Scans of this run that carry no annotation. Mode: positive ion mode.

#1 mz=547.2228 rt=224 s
n	m/z	Abundance %
1	81.071	3
2	135.117	3
3	153.128	14
4	163.039	57
5	195.078	9
6	267.099	7
7	271.138	6
8	276.104	10
9	280.143	9
10	289.149	6
11	352.165	3
12	361.170	16
13	361.671	3
14	370.175	100
15	370.677	20
16	371.178	4
17	371.681	5
18	372.125	11
19	372.173	6
20	389.148	33
21	390.151	3
22	407.159	5

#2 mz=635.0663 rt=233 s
n	m/z	Abundance %
1	153.018	43
2	261.039	1
3	277.034	15
4	289.034	2
5	301.035	7
6	317.029	3
7	318.037	2
8	319.045	6
9	345.025	6
10	407.039	1
11	409.056	2
12	419.041	2
13	425.049	3
14	437.050	3
15	453.046	6
16	455.064	3
17	465.044	3
18	483.055	3
19	561.066	3
20	607.074	3
21	617.058	2
22	635.067	100

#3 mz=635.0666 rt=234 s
n	m/z	Abundance %
1	153.018	50
2	277.034	19
3	289.034	2
4	301.034	8
5	303.014	2
6	317.029	2
7	319.046	5
8	345.024	9
9	395.040	2
10	407.039	2
11	409.058	2
12	419.040	2
13	425.051	4
14	437.052	3
15	453.046	5
16	455.061	2
17	465.046	2
18	483.056	3
19	561.066	3
20	607.077	3
21	617.063	2
22	635.067	100

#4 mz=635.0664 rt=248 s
n	m/z	Abundance %
1	127.039	2
2	147.044	4
3	153.018	83
4	154.022	15
5	155.023	8
6	171.029	2
7	277.034	26
8	301.034	6
9	315.072	2
10	317.031	3
11	319.010	2
12	319.045	25
13	320.048	19
14	321.050	19
15	345.024	11
16	407.040	2
17	409.057	3
18	425.048	2
19	453.045	6
20	483.055	2
21	607.074	2
22	635.067	100

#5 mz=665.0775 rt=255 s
n	m/z	Abundance %
1	85.029	2
2	153.018	22
3	247.024	12
4	383.039	4
5	399.035	4
6	435.033	3
7	461.015	5
8	463.030	3
9	489.008	6
10	525.045	2
11	553.039	6
12	569.034	8
13	571.052	3
14	587.045	14
15	597.030	100
16	601.063	3
17	615.042	15
18	629.058	4
19	647.068	24

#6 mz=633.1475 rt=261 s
n	m/z	Abundance %
1	85.029	2
2	127.039	1
3	153.018	57
4	171.029	1
5	297.061	2
6	315.071	6
7	319.045	50
8	324.023	2
9	325.033	4
10	331.100	41
11	487.086	3
12	633.143	100

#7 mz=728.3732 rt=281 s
n	m/z	Abundance %
1	86.097	22
2	187.087	12
3	197.071	65
4	325.130	42
5	340.165	8
6	342.156	30
7	397.116	15
8	414.139	11
9	437.229	14
10	438.214	100
11	455.241	30
12	483.236	8
13	485.180	14
14	502.205	20
15	523.303	16
16	540.331	10
17	550.314	7
18	551.298	46
19	568.325	63
20	596.320	18
21	598.262	16
22	615.286	12

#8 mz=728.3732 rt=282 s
n	m/z	Abundance %
1	86.097	22
2	187.086	12
3	197.071	56
4	199.182	8
5	254.092	9
6	325.129	50
7	342.155	33
8	397.116	11
9	414.140	8
10	438.214	100
11	455.240	39
12	483.237	9
13	485.178	21
14	502.205	22
15	510.197	11
16	523.302	23
17	550.313	9
18	551.297	51
19	568.326	69
20	596.317	21
21	598.262	16
22	615.286	16

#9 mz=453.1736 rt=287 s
n	m/z	Abundance %
1	85.029	1
2	137.059	1
3	185.042	4
4	203.053	14
5	229.120	2
6	247.131	2
7	273.109	1
8	291.121	29
9	291.190	1
10	409.184	4
11	453.171	100

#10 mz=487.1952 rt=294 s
n	m/z	Abundance %
1	255.102	6
2	267.102	43
3	325.143	100
4	375.126	3

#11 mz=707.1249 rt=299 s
n	m/z	Abundance %
1	153.018	54
2	221.044	5
3	231.029	5
4	247.024	22
5	259.024	9
6	329.029	8
7	359.040	6
8	369.022	6
9	385.019	11
10	394.032	9
11	407.040	5
12	435.036	6
13	461.013	17
14	489.009	6
15	553.041	6
16	569.035	12
17	571.052	23
18	587.046	90
19	597.031	100
20	615.041	80
21	633.051	21
22	689.113	10

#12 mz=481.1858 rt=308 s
n	m/z	Abundance %
1	147.044	2
2	283.112	20
3	301.121	48
4	303.051	1
5	305.056	2
6	319.046	7
7	319.131	10
8	463.174	2
9	481.186	100

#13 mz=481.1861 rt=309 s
n	m/z	Abundance %
1	182.964	1
2	283.112	23
3	301.121	51
4	303.051	1
5	305.056	2
6	319.045	8
7	319.131	13
8	463.170	2
9	481.186	100

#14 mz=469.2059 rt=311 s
n	m/z	Abundance %
1	307.152	53
2	333.040	1
3	333.079	21
4	335.095	2
5	469.201	100

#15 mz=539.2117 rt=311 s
n	m/z	Abundance %
1	137.060	1
2	297.112	1
3	315.229	1
4	333.079	1
5	335.095	1
6	357.116	2
7	359.220	1
8	377.230	11
9	401.142	15
10	409.148	1
11	419.153	17
12	477.245	2
13	479.187	1
14	495.184	3
15	539.211	100

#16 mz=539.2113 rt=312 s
n	m/z	Abundance %
1	317.085	2
2	331.046	2
3	333.082	4
4	335.095	2
5	357.117	4
6	359.219	2
7	377.229	10
8	401.142	54
9	419.153	64
10	479.189	2
11	495.184	9
12	539.208	100

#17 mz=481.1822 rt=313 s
n	m/z	Abundance %
1	233.152	6
2	271.042	2
3	283.106	16
4	289.053	2
5	301.115	47
6	305.056	3
7	319.045	15
8	319.128	33
9	377.193	2
10	395.204	21
11	419.203	6
12	437.215	100
13	463.175	2

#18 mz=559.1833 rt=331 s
n	m/z	Abundance %
1	145.086	3
2	207.138	2
3	234.070	4
4	235.074	5
5	275.109	18
6	283.099	5
7	293.120	100
8	311.130	89
9	335.131	2
10	455.173	3
11	473.183	15
12	515.194	9

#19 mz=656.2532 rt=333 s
n	m/z	Abundance %
1	149.060	11
2	165.055	3
3	177.054	5
4	181.086	6
5	209.081	29
6	223.042	4
7	247.112	2
8	297.150	2
9	307.133	4
10	309.148	23
11	325.143	100

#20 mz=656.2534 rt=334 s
n	m/z	Abundance %
1	52.032	4
2	56.075	5
3	70.976	5
4	149.060	12
5	209.081	27
6	309.149	18
7	325.144	100
8	327.229	7
9	425.051	6

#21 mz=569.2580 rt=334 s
n	m/z	Abundance %
1	56.069	2
2	110.105	2
3	111.047	2
4	167.070	2
5	198.034	2
6	229.104	2
7	274.907	2
8	275.162	18
9	303.109	2
10	317.084	67
11	337.711	2
12	532.483	2
13	569.254	100

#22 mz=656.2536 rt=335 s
n	m/z	Abundance %
1	93.070	2
2	121.066	3
3	149.060	8
4	177.055	4
5	181.087	3
6	209.081	25
7	223.044	4
8	247.113	2
9	307.133	3
10	309.149	15
11	325.144	100

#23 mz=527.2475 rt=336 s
n	m/z	Abundance %
1	193.123	2
2	195.069	1
3	201.127	1
4	231.242	2
5	273.185	4
6	279.192	7
7	423.234	3
8	441.244	4
9	465.244	7
10	483.257	28
11	509.237	11
12	514.537	2
13	527.245	100

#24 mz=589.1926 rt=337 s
n	m/z	Abundance %
1	63.036	6
2	121.102	6
3	187.149	7
4	229.086	45
5	341.138	100
6	427.282	10
7	457.943	7
8	460.079	7
9	498.358	9
10	516.257	8
11	516.336	8
12	573.241	8

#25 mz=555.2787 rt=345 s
n	m/z	Abundance %
1	107.944	1
2	130.004	1
3	239.084	1
4	252.092	1
5	277.326	1
6	333.079	18
7	335.095	14
8	355.066	1
9	393.224	2
10	555.276	100

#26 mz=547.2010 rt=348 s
n	m/z	Abundance %
1	213.073	23
2	357.116	100
3	547.200	40

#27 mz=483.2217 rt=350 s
n	m/z	Abundance %
1	147.044	4
2	163.040	3
3	277.035	3
4	285.094	7
5	287.073	4
6	318.036	15
7	319.046	7
8	334.700	3
9	334.738	4
10	334.774	3
11	347.095	100
12	356.148	3

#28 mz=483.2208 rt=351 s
n	m/z	Abundance %
1	85.029	6
2	88.953	6
3	147.044	12
4	158.817	6
5	201.133	6
6	203.053	9
7	277.037	8
8	318.036	34
9	319.044	13
10	347.095	100
11	356.147	11
12	374.156	7
13	398.154	11
14	416.169	7
15	442.003	6
16	465.246	8

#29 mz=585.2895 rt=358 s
n	m/z	Abundance %
1	51.907	4
2	75.941	5
3	175.046	5
4	185.056	5
5	206.026	5
6	316.158	5
7	334.699	11
8	334.738	14
9	365.105	9
10	585.284	100

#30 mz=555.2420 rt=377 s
n	m/z	Abundance %
1	89.097	3
2	91.959	3
3	165.898	3
4	186.114	4
5	307.188	21
6	333.078	12
7	356.262	4
8	469.240	13
9	483.366	4
10	511.250	71
11	545.878	5
12	555.247	100

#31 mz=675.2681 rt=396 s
n	m/z	Abundance %
1	82.933	2
2	107.000	1
3	334.824	4
4	334.866	5
5	334.939	2
6	643.241	7
7	644.248	11
8	657.253	11
9	675.266	100

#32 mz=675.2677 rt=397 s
n	m/z	Abundance %
1	68.928	1
2	78.883	1
3	83.962	1
4	271.698	1
5	294.064	1
6	334.828	2
7	334.867	2
8	556.190	1
9	557.206	1
10	616.220	2
11	643.242	7
12	644.247	15
13	645.254	3
14	657.255	11
15	675.266	100

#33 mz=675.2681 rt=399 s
n	m/z	Abundance %
1	82.932	5
2	334.845	20
3	334.889	11
4	551.021	6
5	643.245	15
6	657.248	13
7	670.454	9
8	675.266	100

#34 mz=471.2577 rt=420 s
n	m/z	Abundance %
1	235.130	16
2	309.204	100
3	334.854	2
4	334.891	6
5	423.022	2
6	471.257	53

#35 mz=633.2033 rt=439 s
n	m/z	Abundance %
1	63.035	3
2	153.018	8
3	198.969	14
4	230.996	6
5	262.930	5
6	280.942	11
7	298.953	25
8	312.968	6
9	319.044	8
10	333.115	4
11	333.151	100
12	334.760	6
13	334.793	8
14	335.258	64
15	336.969	10
16	354.980	26
17	372.989	72
18	407.187	40
19	615.193	16
20	633.205	13

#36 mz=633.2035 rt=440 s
n	m/z	Abundance %
1	109.101	4
2	198.970	10
3	230.996	7
4	262.933	5
5	280.941	5
6	298.952	19
7	307.852	4
8	312.969	6
9	319.047	5
10	331.135	4
11	333.151	100
12	333.192	6
13	335.258	57
14	336.968	10
15	354.977	18
16	363.256	4
17	372.989	66
18	407.188	39
19	414.016	6
20	615.194	25
21	628.343	4
22	633.206	11

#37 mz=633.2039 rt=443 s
n	m/z	Abundance %
1	146.069	7
2	153.019	8
3	163.039	11
4	198.970	14
5	262.930	8
6	273.005	7
7	298.952	17
8	312.969	9
9	319.045	12
10	330.910	8
11	333.152	100
12	334.785	7
13	334.819	15
14	335.260	48
15	336.964	7
16	354.978	18
17	368.214	7
18	372.988	69
19	407.188	32
20	504.355	8
21	615.195	25
22	633.203	14

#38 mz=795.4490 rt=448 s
n	m/z	Abundance %
1	133.101	8
2	251.108	8
3	263.088	10
4	281.101	37
5	301.076	8
6	323.110	36
7	339.105	11
8	379.681	8
9	383.131	62
10	411.125	38
11	501.317	11
12	517.277	100
13	519.291	62
14	537.272	10
15	551.721	8
16	561.345	14
17	621.360	86
18	637.324	14
19	661.355	27
20	721.377	100
21	777.439	12

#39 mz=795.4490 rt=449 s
n	m/z	Abundance %
1	185.042	5
2	263.092	8
3	281.100	28
4	323.110	32
5	339.107	9
6	383.131	61
7	411.126	38
8	435.312	5
9	517.277	75
10	519.292	44
11	537.271	8
12	561.345	7
13	581.260	6
14	601.342	11
15	621.361	71
16	623.307	7
17	637.317	16
18	661.356	25
19	693.359	9
20	717.415	6
21	721.377	100
22	777.451	11

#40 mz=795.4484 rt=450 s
n	m/z	Abundance %
1	85.029	6
2	281.100	18
3	323.110	25
4	361.236	9
5	375.287	7
6	383.132	41
7	411.126	27
8	435.311	5
9	517.278	51
10	519.293	20
11	561.336	9
12	581.256	7
13	601.330	7
14	621.362	45
15	637.326	10
16	657.401	5
17	661.360	24
18	693.354	9
19	721.377	100
20	735.430	6
21	747.335	6
22	777.446	6

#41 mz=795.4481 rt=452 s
n	m/z	Abundance %
1	61.029	5
2	67.055	4
3	73.029	6
4	81.070	5
5	91.039	8
6	119.087	5
7	249.787	4
8	281.101	6
9	323.111	14
10	335.258	5
11	361.235	5
12	369.711	5
13	383.131	28
14	411.127	9
15	517.278	100
16	519.294	48
17	601.339	5
18	602.806	6
19	621.361	16
20	661.355	23
21	721.376	82
22	747.338	8

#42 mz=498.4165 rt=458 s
n	m/z	Abundance %
1	137.009	2
2	153.003	16
3	155.019	16
4	171.014	100
5	194.030	4
6	221.103	6
7	223.118	13
8	239.113	35
9	391.306	18
10	407.300	2
11	475.400	29
12	498.424	2

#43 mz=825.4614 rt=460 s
n	m/z	Abundance %
1	184.074	11
2	269.100	14
3	497.199	10
4	511.213	9
5	525.236	9
6	539.246	14
7	553.258	10
8	567.278	19
9	591.349	20
10	611.262	8
11	623.340	33
12	631.344	22
13	637.357	15
14	649.343	8
15	651.371	100
16	667.352	13
17	691.367	43
18	705.413	8
19	751.387	95
20	765.439	8
21	807.444	11
22	825.460	90

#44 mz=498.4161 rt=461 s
n	m/z	Abundance %
1	137.009	3
2	153.003	18
3	155.019	19
4	171.014	100
5	194.030	5
6	221.102	6
7	223.118	15
8	239.113	36
9	391.306	19
10	407.301	3
11	457.389	3
12	475.400	33

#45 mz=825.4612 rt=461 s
n	m/z	Abundance %
1	269.099	8
2	497.201	7
3	511.216	8
4	553.260	9
5	567.280	17
6	571.324	8
7	591.352	23
8	597.250	7
9	609.326	7
10	611.266	7
11	623.342	9
12	631.345	22
13	645.396	6
14	651.371	92
15	653.317	8
16	667.345	18
17	691.366	43
18	723.358	9
19	751.388	100
20	765.439	10
21	807.448	6
22	825.461	72

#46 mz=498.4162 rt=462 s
n	m/z	Abundance %
1	137.008	3
2	153.004	18
3	155.019	18
4	171.014	100
5	194.030	4
6	221.102	7
7	223.118	13
8	239.113	36
9	262.128	2
10	391.306	22
11	407.302	3
12	457.390	2
13	475.400	31

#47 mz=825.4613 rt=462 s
n	m/z	Abundance %
1	269.100	10
2	497.201	6
3	511.216	5
4	539.249	6
5	553.261	6
6	567.279	16
7	571.324	11
8	591.351	21
9	597.251	5
10	607.307	6
11	623.338	7
12	631.344	21
13	645.399	6
14	651.371	80
15	653.316	6
16	667.337	19
17	687.406	6
18	691.366	42
19	751.388	100
20	765.440	10
21	807.450	6
22	825.460	65

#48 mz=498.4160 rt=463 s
n	m/z	Abundance %
1	137.008	2
2	153.004	17
3	155.019	17
4	171.014	100
5	194.030	4
6	221.103	6
7	223.118	14
8	239.113	34
9	262.130	2
10	391.306	19
11	407.301	2
12	457.388	2
13	475.400	29
14	498.423	2

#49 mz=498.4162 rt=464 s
n	m/z	Abundance %
1	137.008	3
2	153.004	17
3	155.019	18
4	171.014	100
5	194.030	5
6	221.103	7
7	223.118	15
8	239.113	35
9	262.129	2
10	391.306	20
11	407.301	3
12	457.389	2
13	475.400	32

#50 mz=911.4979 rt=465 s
n	m/z	Abundance %
1	355.137	11
2	597.254	9
3	625.281	11
4	639.300	9
5	653.313	17
6	657.363	10
7	677.385	23
8	709.376	19
9	717.384	23
10	723.396	14
11	737.408	95
12	739.354	9
13	753.379	19
14	767.381	7
15	777.405	39
16	791.455	8
17	809.392	11
18	823.410	8
19	837.425	96
20	851.473	18
21	893.477	8
22	911.498	100

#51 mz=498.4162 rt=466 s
n	m/z	Abundance %
1	137.009	3
2	153.004	17
3	155.019	17
4	171.014	100
5	194.030	4
6	221.102	7
7	223.118	14
8	239.113	35
9	262.129	3
10	391.306	21
11	407.300	3
12	457.390	3
13	475.400	34

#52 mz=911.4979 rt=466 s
n	m/z	Abundance %
1	355.137	9
2	583.237	7
3	597.252	8
4	617.367	6
5	639.298	8
6	653.313	17
7	657.360	8
8	677.387	20
9	683.286	6
10	693.352	6
11	697.304	7
12	709.379	8
13	717.382	20
14	723.398	5
15	737.408	87
16	739.354	7
17	753.377	19
18	777.403	40
19	809.389	10
20	837.424	100
21	851.474	13
22	911.497	73

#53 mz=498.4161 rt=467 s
n	m/z	Abundance %
1	137.008	3
2	153.003	17
3	155.019	17
4	171.014	100
5	194.030	5
6	221.102	7
7	223.118	15
8	239.113	36
9	391.306	20
10	407.300	3
11	457.390	2
12	475.400	31

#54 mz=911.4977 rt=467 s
n	m/z	Abundance %
1	355.138	7
2	583.236	6
3	597.251	6
4	639.301	7
5	653.314	15
6	657.360	11
7	677.388	20
8	683.289	5
9	693.350	6
10	695.360	5
11	697.304	6
12	709.378	5
13	717.383	24
14	737.408	71
15	739.352	6
16	753.383	17
17	777.404	39
18	791.458	5
19	837.425	100
20	851.476	10
21	893.486	6
22	911.497	71

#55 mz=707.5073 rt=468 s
n	m/z	Abundance %
1	69.045	2
2	74.982	1
3	153.003	1
4	157.167	1
5	171.014	1
6	265.067	2
7	290.157	1
8	325.090	2
9	334.762	1
10	367.209	24
11	383.130	2
12	407.299	1
13	423.182	1
14	423.235	15
15	433.291	1
16	563.426	3
17	587.353	1
18	633.322	1
19	647.377	4
20	707.505	100

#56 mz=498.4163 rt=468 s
n	m/z	Abundance %
1	137.009	3
2	153.003	18
3	155.019	17
4	171.014	100
5	194.030	4
6	221.102	7
7	223.118	14
8	236.149	8
9	239.113	34
10	391.306	21
11	407.301	3
12	457.391	2
13	475.400	33
14	480.369	3

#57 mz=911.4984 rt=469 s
n	m/z	Abundance %
1	355.136	7
2	555.203	3
3	583.232	4
4	597.253	5
5	597.340	3
6	639.301	3
7	653.315	11
8	657.363	8
9	671.413	3
10	677.389	10
11	693.345	4
12	709.380	4
13	711.320	3
14	717.382	20
15	737.409	49
16	753.380	12
17	777.405	40
18	835.473	4
19	837.424	100
20	851.473	9
21	893.499	4
22	911.497	68

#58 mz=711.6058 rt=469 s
n	m/z	Abundance %
1	69.045	100
2	157.015	4
3	173.010	28
4	409.296	3
5	459.324	54
6	693.593	3
7	711.606	80

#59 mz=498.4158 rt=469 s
n	m/z	Abundance %
1	137.009	2
2	153.003	16
3	155.019	17
4	171.014	100
5	194.030	5
6	221.102	6
7	223.118	14
8	236.149	4
9	239.113	35
10	391.306	18
11	407.301	2
12	457.389	2
13	475.400	28
14	480.368	2

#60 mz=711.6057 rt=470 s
n	m/z	Abundance %
1	69.045	100
2	157.015	3
3	173.010	26
4	196.025	2
5	379.316	2
6	409.296	2
7	459.323	50
8	693.599	2
9	711.606	80

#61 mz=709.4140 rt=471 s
n	m/z	Abundance %
1	173.010	4
2	451.231	7
3	475.305	3
4	495.218	3
5	507.292	14
6	535.325	52
7	537.265	3
8	551.312	7
9	565.297	3
10	571.356	3
11	575.320	7
12	589.370	3
13	593.331	3
14	607.309	10
15	621.326	4
16	623.339	3
17	631.382	7
18	635.340	53
19	649.393	9
20	691.403	19
21	691.588	4
22	709.412	100

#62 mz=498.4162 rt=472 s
n	m/z	Abundance %
1	137.008	3
2	153.003	16
3	155.019	17
4	171.014	100
5	194.030	4
6	221.102	9
7	223.118	19
8	239.113	51
9	246.135	2
10	262.129	3
11	389.290	2
12	391.306	33
13	407.301	4
14	457.389	5
15	475.400	76
16	498.419	4

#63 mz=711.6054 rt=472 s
n	m/z	Abundance %
1	69.045	100
2	121.065	2
3	157.015	5
4	173.010	31
5	409.298	2
6	459.324	51
7	537.332	4
8	637.344	7
9	693.595	3
10	711.606	82

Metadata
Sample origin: Betula papyrifera
MS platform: Orbitrap Fusion
Material: leaf
Setting: botanical garden, adult live plants
Data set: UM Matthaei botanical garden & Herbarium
